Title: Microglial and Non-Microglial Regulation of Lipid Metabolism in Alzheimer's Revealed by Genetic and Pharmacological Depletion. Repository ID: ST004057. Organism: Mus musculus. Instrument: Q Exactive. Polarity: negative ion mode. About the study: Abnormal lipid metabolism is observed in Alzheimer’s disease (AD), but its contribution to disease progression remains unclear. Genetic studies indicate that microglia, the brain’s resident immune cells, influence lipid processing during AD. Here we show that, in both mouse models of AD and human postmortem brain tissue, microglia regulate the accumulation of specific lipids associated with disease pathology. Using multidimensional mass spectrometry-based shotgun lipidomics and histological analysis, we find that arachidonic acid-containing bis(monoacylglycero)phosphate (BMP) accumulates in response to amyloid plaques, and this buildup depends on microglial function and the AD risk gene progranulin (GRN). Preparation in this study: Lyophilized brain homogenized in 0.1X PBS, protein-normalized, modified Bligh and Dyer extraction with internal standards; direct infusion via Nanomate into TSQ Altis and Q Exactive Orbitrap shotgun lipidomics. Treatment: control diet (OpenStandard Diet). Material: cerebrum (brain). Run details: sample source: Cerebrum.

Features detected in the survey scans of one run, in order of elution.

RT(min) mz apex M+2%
0.08 772.483 2.4e4 -
0.08 625.318 2.4e4 -
0.08 716.520 2.4e4 -
0.08 650.401 2.3e4 -
0.08 692.375 2.3e4 -
0.08 892.484 2.2e4 -
0.08 608.950 2.2e4 -
0.08 560.452 2.2e4 -
0.08 861.638 2.1e4 -
0.08 627.281 2.1e4 -
0.08 581.292 2.1e4 -
0.08 730.529 2.0e4 -
0.08 572.959 2.0e4 -
0.08 776.434 2.0e4 -
0.08 582.281 1.8e4 -
0.08 694.356 1.8e4 -
0.08 598.495 1.8e4 -
0.08 727.544 1.8e4 -
0.08 910.935 1.7e4 -
0.08 736.390 1.7e4 -
0.08 566.951 1.7e4 -
0.08 892.615 1.5e4 -
0.08 640.966 1.5e4 -
0.08 563.333 1.5e4 -
0.09 690.942 4.6e4 -
0.09 604.948 4.5e4 -
0.09 800.542 4.1e4 -
0.09 576.952 3.9e4 -
0.09 797.529 3.9e4 -
0.09 792.934 3.6e4 -
0.09 625.942 3.6e4 -
0.09 567.948 3.5e4 -
0.09 758.531 3.3e4 -
0.09 760.485 3.2e4 -
0.09 605.226 3.1e4 -
0.09 773.551 3.0e4 -
0.09 960.932 3.0e4 -
0.09 814.558 3.0e4 -
0.09 603.403 2.9e4 -
0.09 992.919 2.8e4 -
0.09 793.504 2.8e4 -
0.09 795.442 2.6e4 -
0.09 699.494 2.6e4 -
0.09 721.500 2.5e4 -
0.09 736.438 2.4e4 -
0.09 870.944 2.4e4 -
0.09 634.334 2.3e4 -
0.09 600.254 2.3e4 -
0.09 688.947 2.2e4 -
0.09 854.494 2.2e4 -
0.09 812.578 2.1e4 -
0.09 804.935 2.0e4 -
0.09 841.499 2.0e4 -
0.09 553.274 2.0e4 -
0.09 638.950 1.9e4 -
0.09 651.384 1.9e4 -
0.09 568.967 1.8e4 -
0.09 723.977 1.8e4 -
0.09 667.942 1.7e4 -
0.09 954.924 1.6e4 -
0.09 577.439 1.5e4 -
0.09 636.954 1.4e4 -
0.09 940.946 1.3e4 -
0.09 672.952 1.2e4 -
0.10 769.499 4.6e4 -
0.10 724.483 4.5e4 -
0.10 725.935 3.3e4 -
0.10 806.544 2.8e4 -
0.10 727.507 2.8e4 -
0.10 860.589 2.7e4 -
0.10 725.993 2.4e4 -
0.10 747.477 2.3e4 -
0.10 819.533 1.7e4 -
0.10 676.441 1.3e4 -
0.10 551.954 1.2e4 -
0.10 736.484 4.2e4 -
0.10 892.530 3.1e4 -
0.10 721.463 2.6e4 -
0.10 796.511 2.5e4 -
0.10 986.913 2.1e4 -
0.10 822.541 2.1e4 -
0.10 744.433 2.0e4 -
0.10 669.345 1.8e4 -
0.10 795.515 1.3e4 -
0.11 554.951 2.8e4 -
0.11 820.930 2.7e4 -
0.11 838.537 1.8e4 -
0.11 593.284 1.8e4 -
0.11 568.265 1.4e4 -
0.12 620.943 1.9e4 -
0.12 586.957 1.6e4 -
0.13 777.561 2.1e4 -
0.13 775.529 1.2e4 -
0.13 868.947 1.1e4 -
0.14 855.498 1.3e4 -
0.14 656.941 1.1e4 -
0.15 724.429 3.7e4 -
0.15 784.483 1.6e4 -
0.15 818.485 1.2e4 -
0.18 684.472 1.0e4 -
0.19 702.469 1.8e4 -
0.19 584.949 1.3e4 -
0.19 847.641 1.0e4 -
0.19 760.945 9.9e3 -
0.20 795.463 8.8e3 -
0.21 740.424 2.6e4 -
0.21 957.785 2.0e4 -
0.21 836.616 1.4e4 -
0.21 892.484 1.0e4 -
0.21 678.401 1.0e4 -
0.21 645.128 9.4e3 -
0.21 813.581 9.2e3 -
0.22 710.372 3.2e4 -
0.22 604.252 1.1e4 -
0.22 622.955 1.0e4 -
0.22 734.970 1.0e4 -
0.22 591.949 8.8e3 -
0.23 804.536 1.4e4 -
0.23 713.491 1.2e4 -
0.23 866.517 1.1e4 -
0.23 769.390 1.1e4 -
0.23 744.433 1.1e4 -
0.23 968.940 1.0e4 -
0.23 942.923 1.0e4 -
0.23 800.497 1.0e4 -
0.23 815.560 8.8e3 -
0.23 918.831 8.1e3 -
0.23 893.534 1.8e4 -
0.23 722.969 1.0e4 -
0.24 676.945 1.1e4 -
0.24 745.555 1.0e4 -
0.25 869.564 2.0e4 -
0.25 691.416 9.3e3 -
0.25 667.344 7.2e3 -
0.26 667.321 8.9e3 -
0.28 803.516 2.0e4 -
0.28 767.516 1.1e4 -
0.29 843.548 1.4e4 -
0.30 754.572 1.4e4 -
0.30 767.562 1.2e4 -
0.30 802.513 4.4e4 -
0.30 844.640 4.3e4 -
0.30 726.541 4.1e4 -
0.30 820.560 4.0e4 -
0.30 868.560 4.0e4 -
0.30 610.279 3.9e4 -
0.30 860.635 3.6e4 -
0.30 862.651 3.2e4 -
0.30 845.563 3.1e4 -
0.30 976.780 3.0e4 -
0.30 835.622 2.7e4 -
0.30 742.536 2.7e4 -
0.30 846.556 1.6e4 -
0.30 765.307 1.6e4 -
0.30 741.377 1.4e4 -
0.30 847.641 1.4e4 -
0.30 556.302 1.3e4 -
0.30 849.638 1.2e4 -
0.30 614.093 1.1e4 -
0.30 724.264 1.1e4 -
0.30 551.245 1.1e4 -
0.30 781.531 1.1e4 -
0.30 825.452 1.1e4 -
0.30 913.577 1.0e4 -
0.30 806.588 8.9e3 -
0.31 739.379 3.8e4 -
0.31 880.509 2.8e4 -
0.31 771.528 2.7e4 -
0.31 679.358 2.6e4 -
0.31 824.572 2.4e4 -
0.31 658.442 1.8e4 -
0.31 580.279 1.3e4 -
0.31 844.532 1.2e4 -
0.31 589.370 1.2e4 -
0.31 653.306 1.1e4 -
0.31 778.557 1.1e4 -
0.31 908.637 9.0e3 -
0.31 681.354 8.8e3 -
0.32 818.525 3.5e4 -
0.32 581.273 3.2e4 -
0.32 837.544 2.8e4 -
0.32 603.249 2.6e4 -
0.32 691.525 2.1e4 -
0.32 573.106 1.2e4 -
0.32 691.373 9.6e3 -
0.32 674.555 9.3e3 -
0.33 975.779 4.3e4 -
0.33 638.293 2.6e4 -
0.33 845.643 2.5e4 -
0.33 798.481 2.3e4 -
0.33 821.562 2.1e4 -
0.33 627.281 1.4e4 -
0.33 844.603 1.1e4 -
0.33 624.298 1.1e4 -
0.34 690.462 2.7e4 -
0.34 711.364 2.5e4 -
0.34 700.525 2.4e4 -
0.34 765.524 2.3e4 -
0.34 766.567 2.1e4 -
0.34 789.524 1.6e4 -
0.34 780.528 1.5e4 -
0.34 762.346 1.2e4 -
0.34 686.503 1.2e4 -
0.34 807.547 1.2e4 -
0.34 597.426 1.1e4 -
0.35 846.636 1.2e4 -
0.35 745.555 1.1e4 -
0.36 556.315 2.2e4 -
0.36 673.551 2.0e4 -
0.36 581.291 1.8e4 -
0.36 876.620 1.3e4 -
0.36 629.489 1.2e4 -
0.36 799.485 1.2e4 -
0.36 713.270 1.1e4 -
0.36 779.430 8.7e3 -
0.37 609.286 4.2e4 -
0.37 721.519 3.6e4 -
0.37 565.436 2.4e4 -
0.37 819.531 1.7e4 -
0.37 607.359 1.7e4 -
0.37 553.184 1.4e4 -
0.37 648.432 1.3e4 -
0.37 602.316 1.2e4 -
0.37 870.556 1.1e4 -
0.37 714.370 1.1e4 -
0.37 552.191 1.1e4 -
0.37 713.491 9.9e3 -
0.37 679.504 9.9e3 -
0.37 832.604 8.4e3 -
0.37 842.545 2.2e4 -
0.37 774.527 1.4e4 -
0.37 713.370 1.4e4 -
0.37 607.223 1.1e4 -
0.37 587.498 8.6e3 -
0.38 834.619 4.4e4 -
0.38 823.578 3.8e4 -
0.38 575.371 3.2e4 -
0.38 623.295 2.8e4 -
0.38 788.521 2.8e4 -
0.38 766.513 2.5e4 -
0.38 909.588 2.3e4 -
0.38 866.543 2.1e4 -
0.38 779.576 1.5e4 -
0.38 730.529 1.4e4 -
0.38 797.563 1.3e4 -
0.38 680.361 1.3e4 -
0.38 818.581 1.3e4 -
0.38 794.507 1.3e4 -
0.38 788.973 1.2e4 -
0.39 722.511 4.2e4 -
0.39 664.345 3.7e4 -
0.39 551.187 3.6e4 -
0.39 773.551 2.6e4 -
0.39 589.370 1.5e4 -
0.39 843.528 1.4e4 -
0.39 866.566 1.3e4 -
0.39 620.959 1.1e4 -
0.39 798.533 1.0e4 -
0.39 633.396 9.9e3 -
0.40 574.378 2.6e4 -
0.40 723.261 2.5e4 -
0.40 728.008 1.8e4 -
0.40 822.540 1.8e4 -
0.40 751.475 1.3e4 -
0.40 569.130 1.2e4 -
0.41 595.271 1.3e4 -
0.43 747.477 1.3e4 -
0.44 605.226 2.0e4 -
0.44 683.323 1.1e4 -
0.44 846.637 9.8e3 -
0.44 646.436 3.0e4 -
0.44 865.562 2.8e4 -
0.44 749.477 2.7e4 -
0.44 619.398 2.2e4 -
0.44 639.297 2.0e4 -
0.44 792.526 2.0e4 -
0.44 659.444 1.5e4 -
0.44 614.093 1.4e4 -
0.44 669.345 1.3e4 -
0.44 807.532 1.2e4 -
0.44 731.521 1.1e4 -
0.44 713.370 1.1e4 -
0.44 741.375 1.0e4 -
0.44 566.440 9.7e3 -
0.45 821.537 4.3e4 -
0.45 705.453 4.3e4 -
0.45 797.563 1.6e4 -
0.45 782.488 1.5e4 -
0.45 953.614 1.4e4 -
0.45 770.503 1.2e4 -
0.45 825.575 1.2e4 -
0.47 828.509 1.6e4 -
0.47 910.935 1.4e4 -
0.48 602.409 2.8e4 -
0.48 818.485 1.4e4 -
0.48 691.373 1.2e4 -
0.49 767.562 1.3e4 -
0.49 719.146 1.1e4 -
0.49 887.608 1.1e4 -
0.49 585.325 9.7e3 -
0.49 604.406 8.8e3 -
0.50 576.446 2.7e4 -
0.51 638.950 1.6e4 -
0.51 770.933 1.5e4 -
0.51 748.523 3.6e4 -
0.51 972.831 3.4e4 -
0.51 776.557 2.6e4 -
0.51 788.940 1.7e4 -
0.51 665.349 1.5e4 -
0.51 933.919 1.5e4 -
0.51 629.278 1.4e4 -
0.51 798.549 1.2e4 -
0.51 563.333 1.1e4 -
0.51 772.985 1.1e4 -
0.51 754.572 9.2e3 -
0.52 667.942 3.1e4 -
0.52 662.430 2.5e4 -
0.52 652.949 1.2e4 -
0.52 751.475 1.2e4 -
0.52 747.977 1.2e4 -
0.53 586.957 1.3e4 -
0.53 620.959 1.0e4 -
0.53 786.927 9.6e3 -
0.54 861.605 1.4e4 -
0.54 918.831 1.1e4 -
0.54 566.440 9.8e3 -
0.54 686.951 9.4e3 -
0.57 658.937 2.2e4 -
0.57 618.964 1.7e4 -
0.57 828.509 9.5e3 -
0.58 601.950 1.6e4 -
0.60 794.565 1.3e4 -
0.61 820.930 3.3e4 -
0.61 909.423 3.2e4 -
0.61 824.934 3.0e4 -
0.61 800.930 3.0e4 -
0.61 959.419 2.9e4 -
0.61 554.951 2.6e4 -
0.61 728.902 2.1e4 -
0.61 924.920 2.0e4 -
0.61 734.938 1.9e4 -
0.61 678.905 1.9e4 -
0.61 551.953 1.9e4 -
0.61 656.941 1.9e4 -
0.61 883.923 1.8e4 -
0.61 907.924 1.8e4 -
0.61 595.913 1.7e4 -
0.61 828.896 1.6e4 -
0.61 804.935 1.6e4 -
0.61 747.977 1.5e4 -
0.61 844.890 1.2e4 -
0.61 691.373 1.2e4 -
0.62 876.427 4.6e4 -
0.62 641.946 4.4e4 -
0.62 926.424 4.2e4 -
0.62 584.949 4.2e4 -
0.62 676.440 4.1e4 -
0.62 726.438 4.1e4 -
0.62 654.945 4.1e4 -
0.62 992.919 4.1e4 -
0.62 991.913 4.0e4 -
0.62 891.920 4.0e4 -
0.62 720.937 3.8e4 -
0.62 658.948 3.8e4 -
0.62 859.426 3.8e4 -
0.62 741.940 3.7e4 -
0.62 854.931 3.7e4 -
0.62 754.938 3.6e4 -
0.62 634.946 3.6e4 -
0.62 680.954 3.5e4 -
0.62 559.294 3.2e4 -
0.62 809.429 3.1e4 -
0.62 575.954 3.1e4 -
0.62 640.946 3.1e4 -
0.62 724.942 3.0e4 -
0.62 626.443 3.0e4 -
0.62 850.521 3.0e4 -
0.62 724.430 3.0e4 -
0.62 759.432 2.9e4 -
0.62 890.929 2.9e4 -
0.62 750.933 2.9e4 -
0.62 710.444 2.9e4 -
0.62 954.924 2.8e4 -
0.62 577.453 2.8e4 -
0.62 860.938 2.7e4 -
0.62 718.463 2.7e4 -
0.62 956.919 2.7e4 -
0.62 756.934 2.7e4 -
0.62 588.953 2.7e4 -
0.62 820.850 2.6e4 -
0.62 760.439 2.6e4 -
0.62 603.320 2.5e4 -
0.62 936.935 2.4e4 -
0.62 780.948 2.4e4 -
0.62 650.940 2.4e4 -
0.62 740.424 2.3e4 -
0.62 817.932 2.3e4 -
0.62 812.536 2.2e4 -
0.62 874.927 2.2e4 -
0.62 647.347 2.2e4 -
